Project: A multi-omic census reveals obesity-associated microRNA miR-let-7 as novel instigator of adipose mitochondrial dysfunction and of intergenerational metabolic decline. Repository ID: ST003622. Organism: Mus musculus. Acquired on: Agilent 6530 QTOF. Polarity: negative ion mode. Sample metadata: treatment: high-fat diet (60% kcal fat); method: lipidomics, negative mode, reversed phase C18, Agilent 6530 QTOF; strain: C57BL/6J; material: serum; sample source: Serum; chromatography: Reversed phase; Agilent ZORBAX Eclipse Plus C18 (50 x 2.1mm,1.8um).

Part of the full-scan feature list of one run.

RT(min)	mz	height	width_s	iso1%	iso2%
12.88	531.010	1.6e3	12	-	-
12.88	732.994	1.4e3	120	-	-
12.89	155.029	1.7e3	16	-	-
12.89	238.999	1.4e3	10	-	-
12.90	385.003	1.2e3	16	-	-
12.91	359.189	1.2e3	16	-	-
12.91	486.991	1.3e3	21	-	-
12.91	568.993	1.2e3	16	-	-
12.91	203.103	1.2e3	12	-	-
12.92	240.981	2.4e3	55	-	-
12.92	217.121	1.8e3	7	-	-
12.92	309.174	1.5e3	6	-	-
12.92	146.973	1.5e3	45	-	-
12.92	400.147	1.4e3	56	-	-
12.93	814.994	1.4e3	39	-	-
12.93	381.156	1.2e3	3	-	-
12.93	384.177	1.1e3	58	-	-
12.93	212.104	1.1e3	7	-	-
12.94	792.861	1.5e3	72	-	-
12.94	356.967	1.4e3	13	-	-
12.94	478.993	1.2e3	12	-	-
12.95	113.074	3.1e3	48	-	-
12.95	449.012	1.4e3	11	-	-
12.96	303.003	1.3e3	77	-	-
12.96	766.978	1.5e3	4	-	-
12.97	155.030	1.6e3	7	-	-
12.97	233.032	1.4e3	41	-	-
12.98	745.033	1.5e3	8	-	-
12.98	203.036	1.5e3	4	-	-
12.99	240.978	2.4e3	2	-	-
12.99	449.020	1.4e3	3	-	-
12.99	203.104	1.3e3	6	-	-
12.99	374.999	1.2e3	4	-	-
12.99	182.989	1.2e3	11	-	-
13.00	520.963	2.3e3	8	-	-
13.00	529.030	1.7e3	8	-	-
13.00	423.119	1.4e3	3	-	-
13.00	195.087	1.2e3	10	-	-
13.00	299.146	1.2e3	10	-	-
13.01	693.000	1.8e3	4	-	-
13.01	547.019	1.2e3	32	-	-
13.01	363.139	1.1e3	14	-	-
13.02	469.206	2.7e3	16	-	-
13.02	499.040	2.4e3	69	-	-
13.02	745.020	1.4e3	3	-	-
13.02	309.178	1.4e3	5	-	-
13.02	241.093	1.3e3	17	-	-
13.02	270.092	1.3e3	9	-	-
13.02	857.008	1.2e3	64	-	-
13.04	422.136	1.5e3	4	-	-
13.04	212.100	1.1e3	4	-	-
13.05	529.005	2.1e3	3	-	-
13.05	642.998	1.5e3	21	-	-
13.06	446.204	1.5e3	44	-	-
13.06	930.987	1.4e3	77	-	-
13.06	337.232	1.3e3	13	-	-
13.06	301.011	1.1e3	4	-	-
13.06	221.002	1.4e3	13	-	-
13.06	620.028	1.1e3	11	-	-
13.07	274.965	1.1e3	26	-	-
13.09	745.031	1.5e3	19	-	-
13.10	421.155	1.1e3	17	-	-
13.11	520.971	1.9e3	4	-	-
13.11	309.174	1.7e3	6	-	-
13.11	301.008	1.6e3	32	-	-
13.11	198.045	1.3e3	8	-	-
13.11	155.028	1.7e3	13	-	-
13.11	977.012	1.1e3	32	-	-
13.12	695.011	1.6e3	14	-	-
13.12	799.033	1.4e3	30	-	-
13.12	375.002	1.3e3	6	-	-
13.12	139.012	1.2e3	4	-	-
13.12	202.037	1.2e3	5	-	-
13.13	529.011	2.1e3	6	-	-
13.13	225.026	1.9e3	4	-	-
13.13	777.016	1.5e3	41	-	-
13.13	449.022	1.5e3	17	-	-
13.13	827.024	1.2e3	6	-	-
13.13	896.996	1.1e3	17	-	-
13.14	356.966	1.6e3	10	-	-
13.14	711.020	1.3e3	29	-	-
13.14	644.978	1.1e3	13	-	-
13.14	171.098	1.1e3	5	-	-
13.15	198.977	2.7e3	109	-	-
13.15	793.017	1.3e3	15	-	-
13.16	225.998	2.1e3	44	-	-
13.16	384.174	1.2e3	6	-	-
13.16	394.977	1.1e3	8	-	-
13.16	693.001	2.2e3	7	-	-
13.16	227.202	1.4e3	52	-	-
13.16	478.993	1.2e3	15	-	-
13.16	423.122	1.2e3	6	-	-
13.17	100.999	2.4e3	5	-	-
13.17	375.178	1.8e3	11	-	-
13.17	422.133	1.6e3	9	-	-
13.17	182.990	1.1e3	10	-	-
13.17	270.094	1.1e3	6	-	-
13.18	98.942	2.1e3	150	-	-
13.18	241.097	1.3e3	2	-	-
13.19	520.966	2.0e3	5	-	-
13.19	282.253	1.7e3	84	-	-
13.20	113.073	3.1e3	7	-	-
13.20	101.018	1.8e3	11	-	-
13.20	523.330	1.3e3	44	-	-
13.20	888.998	1.2e3	10	-	-
13.20	384.179	1.1e3	7	-	-
13.20	217.125	1.7e3	6	-	-
13.20	581.393	1.3e3	69	-	-
13.20	958.985	1.1e3	14	-	-
13.20	202.034	1.1e3	3	-	-
13.21	531.017	1.6e3	26	-	-
13.21	309.172	1.5e3	7	-	-
13.22	422.132	1.6e3	19	-	-
13.22	203.103	1.5e3	14	-	-
13.23	169.024	1.1e3	4	-	-
13.24	520.970	2.1e3	4	-	-
13.24	352.215	1.8e3	113	-	-
13.24	374.998	1.4e3	21	-	-
13.25	319.232	1.8e3	13	-	-
13.25	221.007	1.2e3	3	-	-
13.25	1014.998	1.1e3	12	-	-
13.25	483.137	1.1e3	15	-	-
13.25	365.029	2.8e3	21	-	-
13.25	155.001	2.2e3	3	-	-
13.25	464.138	1.7e3	100	-	-
13.25	692.000	1.2e3	73	-	-
13.25	375.004	1.2e3	5	-	-
13.26	382.135	1.4e3	54	-	-
13.26	480.983	1.2e3	12	-	-
13.27	308.002	2.1e3	50	-	-
13.27	693.008	1.8e3	6	-	-
13.27	775.008	1.7e3	36	-	-
13.27	270.093	1.5e3	10	-	-
13.27	642.994	1.4e3	10	-	-
13.27	102.935	1.3e3	41	-	-
13.27	538.028	1.1e3	11	-	-
13.28	551.214	2.4e3	7	-	-
13.28	198.044	1.1e3	7	-	-
13.29	464.142	1.2e3	5	-	-
13.29	170.010	1.1e3	15	-	-
13.29	850.995	1.1e3	7	-	-
13.30	337.229	1.2e3	7	-	-
13.30	693.001	2.1e3	7	-	-
13.31	202.036	1.4e3	3	-	-
13.31	359.187	1.2e3	32	-	-
13.31	284.269	1.1e3	40	-	-
13.32	203.032	1.7e3	3	-	-
13.32	301.010	1.4e3	6	-	-
13.32	383.015	1.2e3	20	-	-
13.33	446.981	2.9e3	26	-	-
13.33	356.969	1.4e3	25	-	-
13.33	142.119	1.4e3	8	-	-
13.33	241.092	1.3e3	3	-	-
13.33	793.013	1.1e3	12	-	-
13.34	561.000	1.2e3	6	-	-
13.34	171.100	1.1e3	11	-	-
13.35	447.019	3.0e3	4	-	-
13.35	551.222	2.2e3	3	-	-
13.35	100.999	2.2e3	11	-	-
13.35	195.083	1.3e3	5	-	-
13.35	774.999	1.5e3	6	-	-
13.36	422.140	1.2e3	4	-	-
13.36	181.070	1.1e3	3	-	-
13.36	939.007	1.1e3	15	-	-
13.38	529.009	2.2e3	2	-	-
13.38	311.165	1.6e3	6	-	-
13.38	445.990	1.4e3	28	-	-
13.38	169.063	1.4e3	17	-	-
13.38	286.186	1.2e3	40	-	-
13.39	253.033	2.2e3	34	-	-
13.39	594.980	1.2e3	19	-	-
13.40	225.028	1.9e3	8	-	-
13.40	373.202	1.3e3	48	-	-
13.41	277.185	3.1e3	51	-	-
13.41	693.012	1.9e3	8	-	-
13.41	209.006	1.7e3	17	-	-
13.41	620.024	1.3e3	4	-	-
13.42	155.028	1.5e3	3	-	-
13.42	449.013	1.4e3	10	-	-
13.42	212.101	1.3e3	6	-	-
13.42	415.307	1.2e3	43	-	-
13.43	225.023	2.1e3	4	-	-
13.44	528.986	2.4e3	3	-	-
13.44	221.003	1.4e3	14	-	-
13.44	775.011	1.4e3	8	-	-
13.44	239.001	1.4e3	34	-	-
13.45	113.073	3.0e3	11	-	-
13.45	203.102	1.4e3	22	-	-
13.45	896.997	1.2e3	30	-	-
13.45	370.007	1.4e3	14	-	-
13.45	353.210	1.4e3	16	-	-
13.45	289.015	1.2e3	7	-	-
13.46	551.219	2.4e3	5	-	-
13.46	198.046	1.3e3	9	-	-
13.46	568.996	1.2e3	39	-	-
13.46	422.993	1.2e3	9	-	-
13.47	283.033	2.8e3	7	-	-
13.47	404.995	1.2e3	12	-	-
13.48	241.094	1.6e3	15	-	-
13.48	337.233	1.2e3	10	-	-
